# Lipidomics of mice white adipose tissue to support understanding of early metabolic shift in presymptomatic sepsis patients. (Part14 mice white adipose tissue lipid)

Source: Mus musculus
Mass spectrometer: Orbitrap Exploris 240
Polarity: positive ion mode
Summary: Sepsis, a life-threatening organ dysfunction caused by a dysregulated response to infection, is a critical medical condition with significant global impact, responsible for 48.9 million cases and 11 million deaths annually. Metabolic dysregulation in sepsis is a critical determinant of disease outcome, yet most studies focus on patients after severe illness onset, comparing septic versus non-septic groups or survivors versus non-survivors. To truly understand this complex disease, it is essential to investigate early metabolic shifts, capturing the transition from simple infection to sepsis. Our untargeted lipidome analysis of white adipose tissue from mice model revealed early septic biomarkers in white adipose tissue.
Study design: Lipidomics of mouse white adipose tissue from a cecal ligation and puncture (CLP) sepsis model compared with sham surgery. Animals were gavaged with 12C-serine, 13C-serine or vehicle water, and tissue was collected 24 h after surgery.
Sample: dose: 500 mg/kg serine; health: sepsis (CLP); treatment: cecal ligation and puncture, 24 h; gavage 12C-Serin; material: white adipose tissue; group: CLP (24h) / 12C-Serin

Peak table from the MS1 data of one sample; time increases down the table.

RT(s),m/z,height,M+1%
244,497.264,2.1e5,-
244,520.171,2.0e5,-
244,528.206,2.0e5,-
244,672.154,1.9e5,47
244,586.439,1.9e5,33
244,691.451,1.8e5,-
244,513.349,1.7e5,33
244,705.195,6.5e5,-
244,706.192,6.2e5,46
244,210.110,5.5e5,9
244,772.548,3.9e5,47
244,816.575,3.6e5,51
244,587.467,3.4e5,-
244,838.558,2.0e5,46
244,794.531,1.7e5,61
245,732.221,2.4e5,66
247,398.399,5.0e5,32
248,852.230,7.0e5,84
248,601.444,2.7e5,56
248,419.316,2.5e5,-
248,555.176,2.0e5,-
248,451.339,1.9e6,29
248,595.136,1.4e6,53
248,265.253,1.3e6,22
248,803.655,1.1e6,39
248,505.086,5.6e5,54
248,300.145,5.5e5,15
248,685.185,4.0e5,65
248,819.629,3.6e5,52
248,236.168,3.6e5,-
248,467.314,3.6e5,27
248,409.329,3.2e5,-
248,845.666,3.2e5,58
248,553.408,3.1e5,26
248,577.127,2.6e5,-
248,802.658,2.3e5,-
248,228.105,2.2e5,-
248,489.055,2.0e5,-
248,623.450,1.7e5,-
249,312.326,1.9e6,23
249,627.460,1.6e6,40
249,424.263,9.5e5,28
249,477.355,7.5e5,-
249,515.371,4.7e5,33
249,247.242,4.5e5,19
249,622.504,3.6e5,39
249,603.460,3.5e5,39
249,471.300,2.8e5,-
249,643.433,2.6e5,-
249,625.444,2.6e5,-
249,653.476,2.2e5,-
249,391.284,2.2e5,-
249,762.180,2.0e5,-
249,274.274,1.9e5,-
249,493.329,1.8e5,-
249,239.149,1.8e5,-
249,587.467,5.9e5,40
249,764.158,3.2e5,-
249,482.405,2.7e5,-
250,630.194,7.2e5,-
250,503.108,6.0e5,44
250,554.176,4.7e5,-
250,766.158,2.8e5,-
250,765.158,2.5e5,-
250,258.098,2.4e5,-
250,536.165,2.0e5,-
250,763.181,1.9e5,-
250,510.416,1.8e5,-
250,447.118,1.7e5,-
251,1006.767,1.2e6,55
251,617.153,5.7e5,57
251,299.062,5.3e5,22
251,336.260,4.8e5,49
251,593.158,4.7e5,51
251,350.254,2.2e5,-
251,203.086,2.0e5,-
251,281.053,1.8e5,-
251,624.255,1.7e6,52
251,638.271,3.5e5,53
251,601.181,2.3e5,-
251,614.484,1.9e5,42
252,822.147,3.9e5,65
253,934.640,2.3e5,57
253,642.211,5.0e5,60
253,538.447,2.3e5,35
255,493.329,2.9e5,27
256,477.355,6.7e5,28
256,472.400,2.9e5,31
257,685.186,3.2e5,-
257,758.276,3.1e5,76
257,686.186,2.5e5,59
257,852.229,2.0e5,81
257,730.245,4.4e5,73
263,726.530,1.5e6,47
263,670.468,1.0e6,38
263,498.416,5.1e5,33
263,822.147,4.8e5,-
263,823.147,4.1e5,65
263,503.371,3.7e5,-
263,698.499,2.9e5,50
263,712.515,1.9e5,52
263,653.442,1.7e5,41
264,1006.769,3.2e5,65
264,519.345,1.8e5,-
265,503.887,9.7e5,61
265,804.227,4.3e5,66
265,783.110,3.8e5,69
265,727.143,2.7e5,74
265,852.233,1.9e5,82
265,818.239,1.7e5,84
266,790.212,1.3e6,79
266,808.223,2.0e5,71
267,730.245,5.2e5,-
267,731.246,4.1e5,75
267,496.472,3.1e5,33
267,780.191,2.4e5,-
267,781.192,1.9e5,80
267,667.177,5.0e5,59
267,758.276,2.3e5,72
268,422.399,1.0e6,28
269,371.101,2.3e6,30
269,221.111,2.0e6,18
269,445.120,8.5e5,43
269,379.014,4.4e5,-
269,580.228,3.9e5,48
269,205.122,2.8e5,-
269,355.070,2.8e5,31
269,972.164,2.5e5,75
269,283.175,2.1e5,-
269,736.542,2.0e5,-
269,344.228,1.7e5,-
270,423.326,1.3e6,-
271,446.315,2.8e5,31
272,843.603,1.2e6,59
272,806.507,2.1e5,59
272,219.174,1.9e5,-
272,815.568,1.7e5,71
273,857.615,1.2e6,59
273,842.578,3.6e5,-
273,828.565,3.1e5,-
273,827.567,2.2e5,-
273,823.603,2.2e5,54
274,751.619,2.1e6,47
274,376.313,1.7e6,56
275,299.062,4.0e5,24
275,595.137,2.0e6,52
275,640.195,1.1e6,59
275,554.173,2.2e5,-
275,203.086,1.7e5,-
276,654.210,2.3e5,-
278,624.520,2.4e5,47
278,680.582,2.1e5,48
283,524.432,2.5e5,32
284,580.228,3.0e5,-
285,554.195,1.4e6,-
287,445.120,2.3e6,-
287,781.187,2.1e6,-
287,223.064,1.6e6,-
287,790.248,1.6e6,79
287,446.120,1.3e6,-
287,761.210,6.6e5,-
287,783.186,1.9e6,58
287,359.028,1.0e6,-
287,389.112,8.7e5,-
287,285.009,7.0e5,-
287,447.118,4.7e5,-
288,299.062,2.2e6,-
288,429.089,1.2e6,-
288,268.978,1.0e6,-
288,227.451,9.4e5,-
288,297.083,8.1e5,-
288,876.303,6.2e5,-
288,503.107,5.9e5,-
288,782.186,1.8e6,-
288,817.259,1.2e6,-
288,519.139,9.5e5,-
288,225.043,8.3e5,-
289,803.244,1.6e6,-
290,698.499,1.1e6,59
290,653.441,8.8e5,-
290,463.131,4.6e5,-
291,704.212,5.2e5,-
291,222.113,2.5e5,-
292,713.518,4.7e5,-
292,612.163,2.7e5,-
292,666.531,1.8e5,-
292,751.619,1.8e6,48
292,376.313,1.1e6,58
292,526.431,2.1e5,-
293,552.197,2.0e6,53
294,573.127,1.8e5,-
294,624.520,2.1e5,-
294,239.103,1.7e5,-
295,615.499,4.4e5,45
295,655.491,2.7e5,-
297,790.211,1.2e6,69
297,783.110,4.6e5,70
297,804.224,2.9e5,-
298,645.476,8.0e5,84
298,745.154,6.7e5,67
